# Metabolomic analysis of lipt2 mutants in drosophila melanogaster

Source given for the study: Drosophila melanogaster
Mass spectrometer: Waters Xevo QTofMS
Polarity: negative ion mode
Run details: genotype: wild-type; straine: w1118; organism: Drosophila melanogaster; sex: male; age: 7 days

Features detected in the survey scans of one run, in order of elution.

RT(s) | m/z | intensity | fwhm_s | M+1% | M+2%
1131 | 114.057 | 4.1e0 | 4 | - | -
1132 | 196.878 | 9.1e0 | 10 | - | -
1132 | 314.978 | 6.1e0 | 6 | - | -
1132 | 118.967 | 1.3e1 | 4 | - | -
1132 | 192.877 | 1.3e1 | 6 | - | -
1132 | 158.991 | 1.2e1 | 18 | - | -
1132 | 231.970 | 5.1e0 | 10 | - | -
1132 | 185.878 | 3.0e0 | 8 | - | -
1133 | 116.975 | 2.9e1 | 8 | - | -
1134 | 219.857 | 1.1e1 | 8 | - | -
1134 | 182.830 | 9.1e0 | 6 | - | -
1134 | 221.024 | 7.1e0 | 6 | - | -
1134 | 202.091 | 9.1e0 | 6 | - | -
1134 | 114.935 | 9.1e0 | 7 | - | -
1134 | 161.843 | 6.1e0 | 3 | - | -
1134 | 104.958 | 4.1e0 | 4 | - | -
1134 | 347.964 | 3.0e0 | 5 | - | -
1134 | 220.797 | 3.0e0 | 3 | - | -
1136 | 377.086 | 4.1e0 | 6 | - | -
1137 | 134.944 | 1.4e1 | 11 | - | -
1137 | 162.841 | 1.0e1 | 3 | - | -
1137 | 194.958 | 7.1e0 | 6 | - | -
1137 | 227.924 | 5.8e0 | 5 | - | -
1137 | 159.838 | 5.3e0 | 8 | - | -
1137 | 174.833 | 1.4e1 | 4 | - | -
1137 | 118.970 | 1.0e1 | 10 | - | -
1138 | 170.829 | 3.0e1 | 7 | - | -
1138 | 160.840 | 7.1e0 | 10 | - | -
1139 | 158.934 | 1.0e1 | 6 | - | -
1139 | 168.915 | 8.8e0 | 18 | - | -
1139 | 207.933 | 5.1e0 | 8 | - | -
1140 | 168.836 | 2.8e1 | 12 | - | -
1140 | 181.070 | 2.2e1 | 3 | - | -
1140 | 119.036 | 7.1e0 | 6 | - | -
1140 | 316.731 | 6.1e0 | 6 | - | -
1140 | 223.848 | 5.1e0 | 8 | - | -
1141 | 240.967 | 1.3e1 | 9 | - | -
1141 | 182.077 | 3.0e0 | 7 | - | -
1142 | 144.871 | 7.4e0 | 13 | - | -
1143 | 174.828 | 1.9e1 | 8 | - | -
